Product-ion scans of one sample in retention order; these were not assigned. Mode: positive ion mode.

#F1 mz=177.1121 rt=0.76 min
167.0170,999
158.0013,612
149.1313,489
149.0066,775
140.0297,795
130.9962,489
106.9903,550
93.9001,571
89.0604,550
84.9587,530

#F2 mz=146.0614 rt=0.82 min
146.0609,999
135.9510,47
135.0282,74
134.0325,110
128.0501,163
122.0194,47
90.9505,45
88.0567,63

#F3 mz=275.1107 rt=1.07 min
275.1134,999
260.1468,41
259.1156,45
247.0238,43
234.9535,48
231.0890,203
228.9825,45
224.8932,76
215.0046,62
214.8735,96
189.1481,48
186.9348,57
185.9965,55
183.9478,50
174.9745,67
167.0705,55
162.9642,48
161.1384,88
134.0599,45
131.0021,50
125.0028,45
115.0485,103

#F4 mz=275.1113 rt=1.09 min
275.1095,999
273.2650,54
259.1214,95
257.0690,52
256.9463,35
252.9660,38
246.9999,64
234.9890,45
232.0838,35
231.0853,62
222.0189,59
201.9930,45
184.0413,28
181.9482,55
146.9637,66
133.9663,57
96.0845,33

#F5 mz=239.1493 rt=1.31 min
239.1463,999
195.1142,52
177.1127,242
177.0809,55
177.0080,41
151.0974,130
134.0844,73
133.0877,661
89.0601,436

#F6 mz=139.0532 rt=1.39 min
139.0511,999
136.0076,268
135.0493,328
122.0432,462
119.0076,127
116.9624,149
113.0372,216
100.9895,224

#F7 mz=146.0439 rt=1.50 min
146.0410,999
142.0398,346
135.0469,474
126.0442,768
122.0165,295
115.0080,397
113.0359,551
86.9787,282

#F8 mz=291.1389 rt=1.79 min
291.1412,999
283.0396,122
276.9399,51
260.1195,57
259.9742,54
259.2809,83
259.1128,313
258.9214,69
215.0500,128

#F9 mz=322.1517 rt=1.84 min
322.1559,323
304.1457,109
304.0835,26
303.1407,999
295.9737,27
283.8958,23
274.1029,24
265.1511,38
263.8833,31
244.8779,28
234.9836,47
233.0656,29
228.9813,27
210.9827,35
192.9149,21
191.0843,25
158.1004,26
149.1321,27

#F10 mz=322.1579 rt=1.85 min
322.1591,394
317.8899,21
305.1519,23
304.1497,86
303.1430,999
296.9955,92
296.1147,21
283.0185,26
209.0139,26
203.0343,27
196.0894,24

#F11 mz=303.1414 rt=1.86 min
303.1425,999
301.1542,182
301.1179,78
288.0806,90
285.1677,93
285.0900,51
284.0945,69
274.9005,60
258.1099,90
240.1306,72
237.0187,99
217.1057,57
201.9912,108
199.1670,93
196.0071,66
121.1025,63
118.0605,57
97.0648,51
81.0328,69

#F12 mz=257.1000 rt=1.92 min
257.1017,999
252.9840,68
246.9859,83
239.0897,40
216.9305,55
209.0311,73
207.0517,65
153.1270,50
140.0656,73
134.0986,88
89.0598,58
84.9606,50

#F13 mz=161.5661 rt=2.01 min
148.0585,722
143.9935,92
139.0526,999
130.9833,121
126.0442,266
113.0376,636

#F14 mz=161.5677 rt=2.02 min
148.0590,671
145.9628,95
145.0103,191
142.9996,52
139.0534,505
137.0135,172
135.0490,213
126.0445,999
125.0040,60
122.0437,95
118.9853,74
113.0368,156

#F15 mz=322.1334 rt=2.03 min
322.1345,111
320.1410,999
319.1458,40
318.2098,28
303.1463,35
288.0119,21
263.1379,20
262.1351,62
261.1323,35
195.1270,25

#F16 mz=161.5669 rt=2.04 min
151.0293,36
148.0590,304
145.0172,220
142.0680,104
139.0527,999
138.9807,44
137.0050,84
126.0447,467
120.9036,34
119.0027,150
117.0396,63
115.0934,44
113.0364,173
104.0315,65
100.9913,97
100.0286,156

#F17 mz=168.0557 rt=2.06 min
168.0546,999
163.0274,14
161.0086,12
155.0461,59
154.0565,14
149.0059,9
148.0578,81
147.0370,37
146.0428,11
144.9606,11
143.9950,21
142.0384,15
141.9557,12
141.0900,12
139.0526,122
139.0327,30
138.9872,13
135.0517,16
133.0374,15
128.0327,15
126.0433,40
122.8461,20
120.9813,8
118.9997,16
117.0378,15
113.0397,16
97.9914,11
84.9606,41

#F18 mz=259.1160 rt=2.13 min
259.1152,999
245.0372,63
234.9480,92
221.0014,68
218.9522,61
216.9493,57
114.0941,59
111.0448,49

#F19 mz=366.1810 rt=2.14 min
366.1819,401
364.1649,45
363.0773,54
362.8920,45
348.1597,99
347.1685,999
344.9372,54
341.0470,82
328.0889,89
321.1179,67
321.0322,59
316.8842,40
302.0938,69
278.0446,69
253.1470,54
220.1001,57
207.0613,74
177.0544,45

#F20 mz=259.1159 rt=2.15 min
259.1139,999
254.9682,95
250.0594,68
238.0503,82
234.9549,58
208.9847,55
192.1450,82
191.0148,75
185.0829,167

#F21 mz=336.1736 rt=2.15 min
334.1804,54
334.1479,35
334.1083,32
333.1350,32
319.1939,69
319.1113,60
318.0813,35
317.1623,27
315.0376,44
313.0106,37
307.1310,45
303.1422,999
303.0916,49
278.9836,28
271.0932,44
271.0213,47
268.9865,32
244.0600,42
235.9786,47
206.1265,32
205.0690,37
204.1040,32
202.9760,27
144.0713,37
111.0484,65

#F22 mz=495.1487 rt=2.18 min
495.1481,999
493.2731,81
493.1765,88
493.1285,88
480.0414,63
479.2233,59
449.4762,56
439.0854,59
425.1414,63
422.1888,52
376.2121,68
375.1996,136
333.0420,56
328.1418,59
281.9764,63
277.0118,61
273.0809,59
269.0638,54
248.9387,104
220.0285,72
190.0471,61
179.9911,68
175.1148,66
151.0353,50
131.0801,75
96.0807,66
96.0524,63
86.0962,61

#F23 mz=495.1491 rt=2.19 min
495.1470,999
493.2208,66
493.1817,35
431.0477,39
428.9027,33
416.2139,53
415.1872,36
405.1781,50
404.8340,47
376.2052,36
375.1995,52
375.1635,50
362.2200,60
356.9968,46
339.0513,36
328.1380,30
327.2043,32
320.0606,40
281.0627,37
275.1342,36
264.9154,46
252.0796,35
205.0487,30
201.0072,40
162.9963,42
133.0867,30
131.0048,35
119.0856,36

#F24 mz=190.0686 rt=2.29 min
190.0678,999
187.0126,27
181.0569,31
181.0380,51
168.0573,108
166.9795,20
164.0313,25
163.0330,31
161.0664,297
150.0923,21
149.9428,24
148.0592,77
146.0628,70
144.9819,23
144.0454,32
139.0519,152
135.8970,42
130.0442,25
126.1155,45
126.0456,53
125.0248,35
123.0368,31
122.0389,33
121.9636,26
112.0288,26
103.0398,29
94.0288,16

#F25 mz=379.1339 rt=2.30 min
379.1331,391
377.1425,999
319.1413,96
277.0955,46
251.0823,28

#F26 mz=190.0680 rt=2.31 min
190.0681,999
168.0546,200
161.0669,290
155.0438,128
148.0597,67
139.9855,70
135.0474,83
126.0448,139

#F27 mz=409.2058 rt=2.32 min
409.2046,999
407.1834,249
407.0866,41
393.1991,41
392.1974,105
391.1923,791
390.8236,45
349.0715,41
345.1333,47
292.9247,37
290.0826,41
271.8929,74
271.0219,35
251.0935,45
249.0710,41
248.0275,41
233.0341,39
228.1429,47
222.0513,45
221.1051,47
195.1412,47
193.1028,60
193.0363,41
168.9596,56
164.0706,43
132.1167,58
122.0968,66
113.9715,78

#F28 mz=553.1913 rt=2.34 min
553.1914,999
539.2612,90
536.2158,38
533.2271,39
526.7726,44
493.5650,34
479.2100,41
467.2383,34
425.9606,39
422.0295,48
420.1088,41
419.2061,36
418.4864,63
393.2221,64
378.0826,35
367.8822,36
332.9622,35
331.0923,38
321.1982,32
259.9729,44
257.0526,41
241.0103,45
216.0930,41
210.0892,45
195.0627,60
182.0865,34
178.1162,51
133.0896,47

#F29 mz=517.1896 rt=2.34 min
515.2225,78
515.1724,52
507.8554,43
483.2603,62
456.9659,83
439.2468,64
439.1398,55
438.2498,157
437.2354,999
436.0069,52
429.1780,59
415.2491,57
394.2238,55
365.1383,45
339.0604,64
331.1123,74
327.7906,50
303.1381,74
265.0501,50
255.1025,47
251.9369,66
238.9421,50
238.0544,66
231.0390,114
187.0434,50
167.0857,52
159.9860,43
134.0228,62

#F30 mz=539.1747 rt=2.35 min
539.1749,999
537.1957,64
537.1547,27
537.1115,21
536.1666,17
521.1202,15
510.9439,15
506.2954,15
461.2468,19
437.2358,15
436.2400,15
420.2417,31
419.2284,108
391.1947,15
375.1988,15
352.1267,17
310.6950,22
283.1135,26
279.1123,27
254.1105,16
241.0437,14
231.1513,19
185.1061,17
173.1407,20
165.1435,23
162.1297,16
151.0338,17
142.9398,15

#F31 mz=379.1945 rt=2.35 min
379.1931,999
377.1377,557
363.1442,50
347.1626,190
343.1768,36
333.1140,41
327.8789,52
319.1424,136
311.0038,70
305.0494,54
299.0779,45
273.0775,61
251.1303,66
248.0983,59
240.0307,61
198.0307,45
182.0848,45
146.0640,50
132.0099,50
81.0344,43

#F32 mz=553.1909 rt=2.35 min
553.1915,999
551.2621,59
551.1804,59
551.0515,84
550.4221,69
513.6187,107
506.1815,89
495.1749,57
473.1924,223
456.2581,67
451.0645,69
449.1459,97
439.2444,57
388.1586,74
381.3689,57
375.1892,119
358.9927,84
358.0207,69
337.1069,64
321.9973,57
277.0139,62
275.0999,79
241.0782,62
225.0021,62
177.0358,59
133.0620,114
124.9964,134
117.0566,57

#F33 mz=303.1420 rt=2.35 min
303.1388,536
301.1271,999
285.2596,58
284.1718,39
274.1125,37
263.1938,66
261.1134,39
249.1368,69
248.0623,77
243.0785,56
231.0987,52
216.9837,44
207.0129,71
204.0669,54
195.0166,44
185.0193,44
170.0943,35
165.0860,58
145.0602,48
142.0492,50
138.0946,46
107.0511,56
105.0359,50
102.0539,62

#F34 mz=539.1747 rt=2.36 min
539.1732,999
537.1781,95
531.6166,39
504.3063,33
462.0096,31
439.2448,42
438.2415,52
437.2354,64
429.1973,43
419.2184,189
418.7752,30
356.8102,40
351.0875,35
293.0065,31
287.1472,30
274.0075,38
272.0337,36
271.0303,93
265.1059,44
243.1465,33
212.0906,39
185.0099,33
157.0060,29
156.0126,98
131.0829,34
125.0006,34
116.0252,41
98.9880,31

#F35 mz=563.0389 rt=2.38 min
561.1440,29
542.9255,23
514.5568,21
481.2631,32
479.9414,22
473.2019,26
447.0583,21
439.2782,23
437.2442,35
417.1748,26
411.2129,25
381.1250,27
366.1437,45
311.0162,36
295.0124,112
294.0168,129
293.0121,999
292.0800,33
289.0313,27
241.0904,30
210.9993,26
186.8978,27
176.0978,27
159.0774,23
157.1020,26
151.0065,23
136.0729,32
119.0834,26

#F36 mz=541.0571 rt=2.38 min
539.1727,191
273.0288,80
272.0364,131
271.1132,30
271.0324,999
268.1676,22
157.0177,37
156.0113,398

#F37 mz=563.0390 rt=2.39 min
561.0677,26
546.1898,38
518.0475,29
457.1810,26
441.1046,23
429.7584,23
417.2116,33
407.1146,33
392.8537,46
381.1186,34
352.9496,31
348.9947,26
347.0259,38
311.0295,226
295.1195,28
295.0165,55
294.0186,186
293.0140,999
292.2258,22
287.1488,30
271.0365,80
261.0918,27
253.0837,36
215.0688,25
190.0267,29
184.9903,25
158.0028,30
156.0136,120

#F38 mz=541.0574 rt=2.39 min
539.1678,26
273.0297,73
272.0367,112
271.0320,999
158.0068,43
157.0143,45
156.0117,547
116.0294,26
108.0460,39
92.0509,20

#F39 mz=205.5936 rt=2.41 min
189.0430,100
184.0806,44
183.0780,999
181.0369,110
164.0352,27
163.0290,163
162.0659,29
161.0654,540
161.0078,25
160.0632,30
152.0608,32
148.0566,73
145.0166,161
139.0516,197
126.0443,86
113.0368,22

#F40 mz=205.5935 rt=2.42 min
184.0800,42
183.0787,999
183.0332,47
181.0398,82
179.0263,32
174.0742,39
163.0276,167
162.9837,29
161.0664,761
155.0461,25
152.0625,33
149.0592,35
148.0570,147
145.0174,75
139.9696,45
139.0539,191
138.0489,39
137.0109,29
135.0440,28
126.0439,181
119.0870,25
119.0029,79
117.0397,49
100.9921,54
84.9611,51

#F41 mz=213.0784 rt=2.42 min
213.0792,999
207.0579,75
205.0139,277
202.9997,59
195.0530,112
191.0655,108
190.0667,102
183.0789,543
182.9863,69
181.0572,124
178.9998,143
176.9820,61
163.0290,134
161.0655,714
161.0130,67
159.0460,61
152.0573,124
150.9473,59
148.0568,81
147.0385,218
146.0405,161
145.0173,69
139.0511,413
138.0354,87
135.0488,71
126.0448,191
125.0240,142
117.0374,61

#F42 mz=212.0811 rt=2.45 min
212.0805,999
207.0499,39
206.0451,18
205.0210,15
204.0049,17
195.1236,27
193.0839,37
190.0489,29
189.0427,22
184.9867,30
183.0808,190
183.0012,30
181.0371,17
177.0471,40
174.0790,63
168.9963,22
161.0651,225
160.8678,18
158.9774,23
158.8503,29
152.0706,22
148.0580,34
145.0150,17
139.0522,138
136.0826,32
126.0442,56
115.0586,21
87.0426,19

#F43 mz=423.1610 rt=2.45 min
423.1595,410
421.1687,999
363.1617,139
251.0851,36

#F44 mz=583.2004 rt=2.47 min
583.2008,999
581.2191,35
581.1765,29
579.7713,26
546.1895,29
545.4941,29
539.0937,29
495.0692,39
483.2787,61
482.2706,40
481.2580,37
470.7163,29
469.5276,32
469.1164,25
465.5596,31
463.2572,62
455.0570,30
413.0634,36
313.0726,29
281.0966,24
260.1021,23
251.0803,28
239.0724,23
236.1212,25
211.9919,26
193.0179,28
175.0972,23
157.1034,23

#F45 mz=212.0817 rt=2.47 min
212.0827,999
207.0559,127
195.1218,62
184.0868,88
183.0752,418
168.0561,104
164.0511,82
164.0356,62
163.0249,55
162.0074,65
161.0653,349
150.0617,85
139.0515,72
133.0827,72
120.0280,82

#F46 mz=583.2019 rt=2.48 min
583.2010,999
581.2256,74
563.3289,44
559.0806,36
555.6483,37
527.1748,35
507.1066,39
503.2220,34
501.2952,36
483.2628,86
482.2841,40
481.1129,40
463.2495,117
438.1466,39
416.1355,35
377.1033,35
327.0075,41
321.1384,35
271.9226,32
266.9886,35
239.0863,37
231.0044,39
189.9941,46
187.1183,51
169.0244,39
122.0428,35
109.0069,51
103.0399,51

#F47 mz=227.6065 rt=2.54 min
225.0648,98
207.0545,495
206.0890,47
205.0919,999
196.0875,41
189.0441,197
187.8245,34
183.0780,419
181.9543,34
181.0375,146
174.0742,124
163.0294,232
161.0657,572
148.0583,141
145.0190,99
139.0522,127
126.0439,68
119.0016,54
89.0611,49
86.9731,28

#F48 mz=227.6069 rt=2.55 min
226.0963,45
225.0643,105
218.0453,39
214.8711,39
212.7802,46
209.0591,84
207.0546,308
206.0912,88
205.0915,999
204.9752,38
189.0448,250
187.0287,55
183.0789,584
182.0736,77
181.9242,70
181.0378,173
180.9166,51
174.0742,66
163.0277,246
161.0652,430
148.0618,105
145.0178,98
139.0500,185
126.0445,43
119.0027,68
113.0331,39
112.9881,46
89.0611,59

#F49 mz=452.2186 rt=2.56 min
452.2191,999
394.2142,101
393.2096,661

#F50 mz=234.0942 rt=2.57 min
234.0945,999
225.0823,41
221.9937,30
213.0306,33
207.0568,109
206.0959,44
205.0920,150
196.0873,70
189.0439,72
183.0783,260
182.0581,30
181.0620,35
177.0403,34
176.9801,51
169.0016,35
162.0449,36
161.0652,290
160.0450,188
159.0352,30
156.0423,41
148.0570,63
147.0379,96
139.0530,101
135.0554,45
133.0185,49
132.0472,45
121.9300,31
87.0950,44

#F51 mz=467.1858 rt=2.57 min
467.1868,658
465.1958,999
465.1178,33
409.1799,24
408.1973,49
407.1865,220
361.1508,28
349.1760,21

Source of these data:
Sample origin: Homo sapiens
Acquired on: maXis
Study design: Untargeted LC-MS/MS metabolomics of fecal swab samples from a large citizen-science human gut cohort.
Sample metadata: clinical group: healthy; extract: 90% ethanol, resuspended in 50% methanol; material: feces
Data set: AmericanGut3K dataset
Keywords: Fecal
Repository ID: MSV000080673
